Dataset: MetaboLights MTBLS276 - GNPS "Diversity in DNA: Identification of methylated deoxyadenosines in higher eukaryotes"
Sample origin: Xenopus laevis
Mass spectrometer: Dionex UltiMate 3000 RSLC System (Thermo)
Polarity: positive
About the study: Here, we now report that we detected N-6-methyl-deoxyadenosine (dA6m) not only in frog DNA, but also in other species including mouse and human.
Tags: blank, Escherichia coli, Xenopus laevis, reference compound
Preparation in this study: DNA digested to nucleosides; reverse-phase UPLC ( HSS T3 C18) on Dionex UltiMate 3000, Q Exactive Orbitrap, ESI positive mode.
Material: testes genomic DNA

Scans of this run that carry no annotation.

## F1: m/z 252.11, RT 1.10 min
over 30% | 134.0810 / 132.1018 / 122.0811 / 104.0705
10 to 30% | 206.0336 / 192.1229 / 190.1071 / 178.0385 / 160.0278 / 118.0861 / 116.0704 / 58.0654
up to 10% | 204.1038 / 196.0493 / 150.1123 / 148.0964 / 148.0776 / 146.0812 / 136.0967 / 132.0654 / 120.0655 / 102.0548

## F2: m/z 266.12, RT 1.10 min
over 30% | 201.0782 / 200.0765 / 146.0810 / 144.0629 / 134.0810 / 122.0810 / 104.0705
10 to 30% | 219.0892 / 218.0870 / 206.0333 / 202.0739 / 162.0611 / 161.0772 / 132.0654
up to 10% | 220.0842 / 178.0384 / 173.0775 / 170.0662 / 163.0622 / 145.0669 / 128.0705 / 116.0705

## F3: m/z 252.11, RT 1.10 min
over 30% | 178.0384 / 134.0811 / 132.1018 / 122.0811 / 104.0705
10 to 30% | 206.0334 / 190.1071 / 160.0279 / 132.0656 / 118.0862 / 58.0654
up to 10% | 204.1049 / 196.0491 / 192.1224 / 161.0296 / 148.0966 / 148.0776 / 146.0809 / 136.0965 / 120.0653 / 116.0706 / 56.0498

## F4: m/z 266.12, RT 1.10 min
over 30% | 201.0782 / 200.0766 / 144.0629 / 134.0810 / 132.0654 / 122.0810 / 104.0705
10 to 30% | 219.0890 / 218.0870 / 206.0335 / 202.0740 / 162.0611 / 146.0810
up to 10% | 247.1282 / 178.0386 / 173.0767 / 170.0658 / 163.0624 / 161.0770 / 145.0666 / 128.0705 / 116.0704

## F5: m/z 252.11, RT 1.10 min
over 30% | 178.0385 / 134.0810 / 132.1018 / 122.0810 / 104.0705
10 to 30% | 206.0333 / 196.0489 / 190.1071 / 160.0279 / 146.0811 / 132.0655 / 118.0861 / 58.0654
up to 10% | 204.1038 / 192.1233 / 161.0299 / 148.0962 / 148.0774 / 136.0968 / 120.0654 / 116.0704 / 102.0546

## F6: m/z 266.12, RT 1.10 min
over 30% | 201.0782 / 200.0766 / 144.0629 / 134.0810 / 132.0654 / 122.0810 / 104.0705
10 to 30% | 219.0891 / 218.0869 / 206.0334 / 202.0737 / 162.0611 / 161.0773 / 146.0810
up to 10% | 220.0846 / 178.0383 / 173.0770 / 170.0659 / 163.0623 / 145.0667 / 135.0848 / 116.0705

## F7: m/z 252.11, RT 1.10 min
over 30% | 178.0385 / 134.0810 / 132.1018 / 122.0811 / 104.0705
10 to 30% | 206.0333 / 196.0492 / 190.1072 / 160.0279 / 118.0861 / 58.0654
up to 10% | 204.1039 / 192.1230 / 150.1126 / 148.0965 / 148.0777 / 146.0809 / 136.0969 / 132.0656 / 120.0653 / 116.0707 / 102.0551

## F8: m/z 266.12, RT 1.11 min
over 30% | 201.0782 / 200.0766 / 144.0629 / 134.0810 / 132.0654 / 122.0810 / 104.0705
10 to 30% | 219.0893 / 218.0871 / 206.0334 / 202.0737 / 162.0609 / 161.0770 / 146.0809 / 116.0704
up to 10% | 207.0367 / 178.0381 / 173.0770 / 170.0661 / 163.0627 / 145.0662 / 135.0848

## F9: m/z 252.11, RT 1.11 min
over 30% | 178.0385 / 134.0810 / 132.1018 / 122.0811 / 104.0705
10 to 30% | 206.0334 / 196.0490 / 190.1071 / 160.0278 / 132.0655
up to 10% | 204.1039 / 192.1232 / 161.0294 / 148.0775 / 146.0812 / 136.0966 / 120.0656 / 118.0861 / 116.0705 / 102.0548 / 58.0654 / 56.0497

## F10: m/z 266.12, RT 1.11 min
over 30% | 201.0779 / 200.0766 / 144.0630 / 134.0810 / 132.0654 / 122.0811 / 104.0705
10 to 30% | 218.0869 / 206.0334 / 202.0739 / 162.0602 / 161.0775 / 146.0810
up to 10% | 219.0891 / 180.0858 / 178.0384 / 173.0773 / 164.0912 / 163.0611 / 135.0850 / 116.0706 / 115.0387

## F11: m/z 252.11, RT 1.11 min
over 30% | 178.0385 / 134.0810 / 132.1018 / 122.0810 / 104.0705
10 to 30% | 206.0334 / 196.0490 / 190.1071 / 160.0278 / 118.0862 / 58.0654
up to 10% | 192.1228 / 161.0290 / 152.0919 / 148.0963 / 148.0774 / 146.0810 / 136.0966 / 132.0653 / 120.0654 / 116.0707 / 102.0549

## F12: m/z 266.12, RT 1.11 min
over 30% | 200.0766 / 144.0631 / 134.0810 / 132.0655 / 122.0811 / 104.0705
10 to 30% | 218.0866 / 206.0334 / 202.0737 / 201.0784 / 162.0610 / 146.0811
up to 10% | 219.0890 / 180.0859 / 178.0387 / 173.0761 / 170.0661 / 164.0916 / 163.0612 / 161.0759 / 116.0707 / 85.0283
